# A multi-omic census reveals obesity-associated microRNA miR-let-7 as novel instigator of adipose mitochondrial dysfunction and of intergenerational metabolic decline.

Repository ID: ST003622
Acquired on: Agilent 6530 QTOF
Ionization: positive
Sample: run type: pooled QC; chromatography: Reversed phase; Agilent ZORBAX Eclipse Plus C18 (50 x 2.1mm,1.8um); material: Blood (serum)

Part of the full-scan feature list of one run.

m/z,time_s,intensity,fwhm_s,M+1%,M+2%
64.017,52,4.6e4,2,-,-
300.896,52,1.6e4,2,-,-
368.883,52,1.3e4,2,-,-
436.871,52,1.1e4,2,-,-
294.938,53,1.3e4,2,-,-
504.858,53,1.1e4,2,-,-
640.832,53,9.8e3,2,-,-
572.845,53,9.2e3,2,-,-
844.793,53,6.8e3,1,-,-
226.952,53,1.3e5,2,-,-
90.977,53,5.0e4,2,2,-
158.964,53,4.3e4,2,-,-
430.914,53,2.7e4,2,-,-
362.927,53,2.7e4,2,-,-
498.901,53,1.8e4,2,-,-
242.926,53,1.7e4,2,-,-
566.889,53,1.5e4,2,-,-
702.862,53,1.2e4,1,-,-
634.876,53,1.2e4,2,-,-
770.848,53,9.1e3,2,-,-
838.837,53,8.6e3,1,-,-
906.821,53,5.7e3,2,-,-
446.888,53,5.0e3,2,-,-
216.923,54,3.8e4,2,2,30
191.077,54,1.3e4,3,-,-
352.897,54,8.5e3,1,-,-
420.884,54,7.5e3,2,-,-
284.910,54,5.3e3,1,-,-
410.858,54,4.3e3,1,-,-
80.949,54,1.7e4,12,-,-
206.895,54,8.6e3,3,-,-
208.892,54,5.4e3,3,-,-
82.946,54,5.1e3,13,-,-
219.084,55,4.8e3,3,9,-
219.083,55,5.5e3,2,8,-
197.101,55,4.5e3,3,-,-
280.093,56,2.2e4,2,10,-
296.068,56,9.7e3,2,9,-
225.034,56,4.4e3,1,-,-
128.068,57,1.7e4,2,-,-
96.922,57,5.1e3,12,-,-
191.041,57,4.7e3,4,-,-
104.108,57,2.5e5,2,6,-
106.087,57,5.8e4,2,4,-
219.027,57,3.2e4,4,7,10
175.120,57,2.0e4,2,-,-
169.059,57,2.0e4,2,-,-
130.051,57,1.3e4,2,-,-
185.035,57,5.8e3,1,-,-
169.986,57,5.1e3,3,-,-
203.053,57,2.7e5,3,7,2
383.116,57,6.9e4,3,14,-
147.077,57,4.6e4,2,-,-
261.013,57,6.7e3,3,13,36
156.043,58,1.1e4,5,-,-
120.066,58,1.0e4,2,-,-
198.086,58,6.3e3,2,-,-
221.186,58,4.9e3,2,-,-
145.049,58,4.4e3,2,-,-
140.068,58,5.5e4,4,6,-
318.969,58,7.3e3,8,9,72
162.113,59,1.7e5,5,8,-
193.155,59,9.2e3,2,11,-
241.105,59,5.5e3,2,10,-
61.041,59,1.5e5,3,2,-
121.067,59,4.8e4,1,-,-
184.095,59,1.4e4,3,11,-
257.148,59,1.2e4,3,13,-
223.093,59,8.6e3,3,9,-
279.191,59,6.1e3,3,-,-
114.067,59,9.4e3,3,-,-
203.148,60,2.4e4,3,-,-
164.093,60,1.2e4,4,8,-
136.049,60,1.1e4,3,-,-
427.096,60,4.5e3,4,-,-
118.087,60,5.8e4,9,7,-
154.059,60,3.1e4,3,5,-
170.033,60,1.4e4,3,-,-
271.138,60,9.7e3,2,12,-
281.171,60,6.4e3,3,16,-
132.077,60,2.6e5,3,5,1
249.156,60,5.2e4,3,12,3
263.147,60,8.4e3,3,11,-
116.071,61,1.2e5,3,6,-
146.118,61,4.5e4,2,-,-
70.066,61,6.1e3,3,-,-
187.058,62,5.3e3,3,8,-
249.150,63,2.5e4,3,13,-
366.224,63,4.6e3,2,-,-
265.140,63,4.5e3,3,19,-
164.924,63,5.4e3,13,-,-
180.122,63,4.8e3,3,-,-
176.163,63,4.8e3,3,-,-
231.048,64,4.9e3,3,-,-
348.071,66,3.2e4,4,15,3
370.053,66,2.3e4,3,16,-
392.034,66,1.3e4,3,13,-
449.994,66,4.7e3,3,16,38
64.017,67,2.4e4,20,-,-
229.119,67,5.2e3,3,-,-
266.075,68,1.1e4,3,14,-
244.093,68,1.3e4,2,19,-
112.051,68,8.8e3,3,11,-
142.942,68,4.3e3,20,-,-
136.061,68,5.2e3,2,-,-
200.975,69,5.8e3,4,-,-
178.993,70,1.6e4,3,7,-
132.987,70,1.0e4,3,5,-
386.047,70,7.2e3,5,16,-
364.066,70,8.1e3,4,15,-
160.134,70,4.0e5,2,9,-
219.097,71,4.4e3,4,-,-
118.087,72,1.2e6,3,6,1
72.082,72,3.2e5,3,5,-
171.074,72,1.1e4,4,11,-
162.051,72,1.0e4,3,10,-
140.068,72,5.9e3,8,-,-
149.093,73,9.3e3,4,-,-
130.086,73,2.9e4,3,8,-
148.096,73,7.0e3,2,-,-
267.059,73,5.0e3,4,18,-
134.081,74,3.5e4,4,6,-
190.994,74,9.0e3,4,-,-
156.063,75,7.9e4,4,7,-
155.043,75,2.4e4,4,-,-
162.112,75,1.5e4,7,-,-
133.062,75,1.6e4,4,-,-
115.051,75,6.9e3,4,-,-
302.122,76,9.1e3,3,14,-
280.140,76,2.3e4,4,12,2
262.129,76,6.4e3,3,-,-
455.189,76,1.8e4,2,21,-
112.051,76,1.7e4,3,8,-
228.098,76,6.8e3,2,-,-
250.080,76,5.0e3,2,-,-
139.050,77,6.6e3,2,-,-
211.070,77,6.7e3,5,9,-
168.066,78,2.0e4,2,-,-
150.055,78,8.1e3,2,-,-
118.049,78,4.6e3,3,-,-
192.160,78,1.4e4,2,14,-
76.040,78,4.8e3,3,-,-
162.015,78,4.7e3,3,-,-
204.124,80,1.1e6,2,10,1
123.080,80,1.4e4,1,-,-
407.239,80,1.3e4,1,23,-
226.105,80,7.7e3,2,-,-
213.000,80,7.2e3,2,13,-
145.050,80,6.4e3,3,-,-
403.010,80,6.1e3,3,18,-
85.029,80,5.5e3,3,-,-
169.036,80,1.4e5,2,8,1
381.028,80,8.1e3,2,18,-
191.019,80,7.5e3,2,-,-
253.046,81,1.3e4,2,-,-
308.033,81,1.5e4,2,-,-
330.017,81,1.4e4,2,-,-
157.010,81,4.6e3,2,-,-
123.057,81,3.2e4,1,-,-
278.574,82,9.7e3,2,-,-
182.042,82,8.4e3,2,-,-
556.137,82,8.1e3,2,25,11
135.005,82,1.7e4,3,-,-
150.059,83,6.0e5,2,7,5
133.032,83,6.5e4,2,7,-
104.053,83,3.9e4,2,6,7
286.097,83,1.6e4,2,15,6
56.050,83,1.2e4,2,-,-
113.021,83,1.1e4,3,-,-
194.022,83,7.1e3,2,-,-
104.105,83,6.7e3,4,-,-
102.055,83,6.2e3,2,-,-
137.046,83,1.4e5,2,8,-
159.028,83,6.5e4,2,-,-
295.066,83,2.7e4,2,16,-
175.002,83,1.6e4,1,-,-
205.029,83,1.0e4,3,-,-
91.039,83,5.4e3,3,-,-
184.058,84,2.4e4,2,-,-
116.071,84,1.4e4,2,-,-
144.066,84,6.1e3,2,-,-
162.076,84,1.4e4,2,-,-
162.108,84,7.1e3,3,10,-
451.007,84,5.2e3,4,-,-
215.017,85,3.5e5,3,6,2
229.155,85,1.1e5,2,13,-
210.062,85,2.0e4,3,9,-
230.991,85,2.0e4,3,7,-
409.020,85,1.8e4,3,15,-
129.019,85,1.6e4,2,-,-
175.024,85,1.2e4,2,-,-
407.039,85,8.3e3,2,-,-
193.034,85,7.7e3,2,-,-
643.033,85,5.5e3,2,25,-
437.973,85,4.6e3,3,-,-
157.014,85,4.5e3,2,-,-
429.025,85,1.6e4,3,16,-
438.980,85,1.3e4,2,18,-
224.149,85,1.1e4,2,11,-
106.086,85,1.0e4,25,-,-
